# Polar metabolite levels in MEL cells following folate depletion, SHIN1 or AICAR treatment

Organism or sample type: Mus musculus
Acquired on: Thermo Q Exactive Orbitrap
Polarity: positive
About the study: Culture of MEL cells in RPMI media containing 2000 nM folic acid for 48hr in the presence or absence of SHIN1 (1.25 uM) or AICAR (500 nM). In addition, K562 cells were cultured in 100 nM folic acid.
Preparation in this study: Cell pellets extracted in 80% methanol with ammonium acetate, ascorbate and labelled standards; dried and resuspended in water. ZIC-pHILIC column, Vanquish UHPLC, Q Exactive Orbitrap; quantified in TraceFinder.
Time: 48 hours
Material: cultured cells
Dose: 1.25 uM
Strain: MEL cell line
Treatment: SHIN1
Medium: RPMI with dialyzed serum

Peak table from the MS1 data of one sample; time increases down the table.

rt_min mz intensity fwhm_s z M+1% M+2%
2.92 382.115 2.8e5 7 - - -
2.92 197.056 2.7e5 16 - - -
2.92 154.098 2.7e5 13 - - -
2.92 214.119 2.6e5 16 - - -
2.92 214.108 2.1e5 7 - - -
2.92 258.078 2.0e5 6 - - -
2.92 247.093 1.9e5 17 - - -
2.92 350.125 1.9e5 9 - - -
2.93 329.098 2.3e5 27 - - -
2.95 244.043 1.2e6 19 - - -
2.95 288.071 6.0e5 40 - - -
2.95 437.122 4.3e5 9 - - -
2.95 283.110 3.5e5 9 1 7 -
2.95 140.034 3.0e5 19 - - -
2.95 245.066 2.8e5 19 - - -
2.95 135.003 2.5e5 12 - - -
2.95 286.311 2.3e5 22 - - -
2.95 274.056 2.2e5 19 - - -
2.97 142.061 6.0e5 10 - - -
2.97 217.071 5.2e5 17 - - -
2.97 143.045 5.2e5 13 - - -
2.97 233.077 4.7e5 14 - - -
2.97 110.035 2.2e5 7 - - -
2.97 424.126 1.9e5 10 - - -
3.00 352.105 1.5e6 9 1 14 -
3.00 318.080 1.2e6 20 1 11 -
3.00 273.108 1.2e6 24 1 14 -
3.00 295.114 9.7e5 11 1 12 -
3.00 252.108 9.6e5 18 - - -
3.00 226.046 7.2e5 23 - - -
3.00 190.017 6.4e5 20 - - -
3.00 285.108 4.6e5 20 - - -
3.00 351.108 4.0e5 6 - - -
3.00 239.088 3.9e5 14 - - -
3.00 310.113 3.8e5 23 - - -
3.00 813.619 2.9e5 11 - - -
3.00 388.087 2.7e5 24 - - -
3.00 326.108 2.3e5 14 - - -
3.00 212.056 2.2e5 10 - - -
3.00 333.082 2.2e5 14 - - -
3.00 81.394 1.9e5 6 - - -
3.00 320.115 2.3e5 9 - - -
3.02 229.032 1.2e6 37 - - -
3.02 135.085 4.0e5 16 - - -
3.04 297.101 5.7e5 18 - - -
3.04 238.083 4.2e5 35 - - -
3.04 211.072 3.7e5 29 - - -
3.04 333.006 3.1e5 9 - - -
3.04 250.073 2.5e5 10 - - -
3.04 173.132 2.3e5 14 - - -
3.04 156.079 2.2e5 10 - - -
3.07 509.130 9.2e5 7 - - -
3.07 327.054 8.9e5 11 - - -
3.07 289.056 8.3e5 16 1 20 -
3.07 454.136 8.1e5 9 - - -
3.07 442.064 7.0e5 7 - - -
3.07 542.080 6.5e5 10 1 21 -
3.07 168.066 6.1e5 17 - - -
3.07 406.028 5.9e5 13 1 8 -
3.07 465.043 4.7e5 9 1 8 -
3.07 460.088 4.5e5 9 - - -
3.07 245.006 3.9e5 9 - - -
3.07 760.618 3.7e5 14 - - -
3.07 541.083 3.7e5 9 - - -
3.07 524.143 3.5e5 10 1 16 -
3.07 391.085 3.2e5 29 - - -
3.07 459.035 3.2e5 10 1 14 -
3.07 309.129 3.1e5 11 - - -
3.07 177.059 3.0e5 19 - - -
3.07 372.040 2.8e5 16 - - -
3.07 314.181 2.8e5 14 - - -
3.07 726.543 2.6e5 9 - - -
3.07 424.090 2.5e5 17 - - -
3.07 834.601 2.3e5 9 - - -
3.07 158.081 2.3e5 11 - - -
3.07 150.076 2.3e5 6 - - -
3.07 464.102 2.1e5 7 - - -
3.07 236.014 2.1e5 6 - - -
3.07 313.067 1.8e5 16 - - -
3.07 311.109 5.6e5 11 - - -
3.09 201.087 1.4e6 43 - - -
3.09 180.077 1.0e6 13 - - -
3.09 125.035 9.3e5 14 - - -
3.09 248.113 8.4e5 26 - - -
3.09 527.154 8.2e5 7 - - -
3.09 340.124 4.5e5 6 - - -
3.09 286.091 4.2e5 31 - - -
3.09 466.137 4.0e5 10 - - -
3.09 557.164 3.3e5 9 - - -
3.09 400.072 3.1e5 19 - - -
3.09 554.153 2.9e5 9 - - -
3.09 237.108 2.9e5 6 - - -
3.09 362.072 2.7e5 16 - - -
3.09 390.102 2.4e5 10 - - -
3.09 532.109 2.3e5 7 - - -
3.11 612.158 9.3e5 10 - - -
3.11 239.175 5.2e5 16 - - -
3.11 539.141 4.4e5 9 - - -
3.11 233.066 4.4e5 16 - - -
3.11 235.081 4.2e5 13 - - -
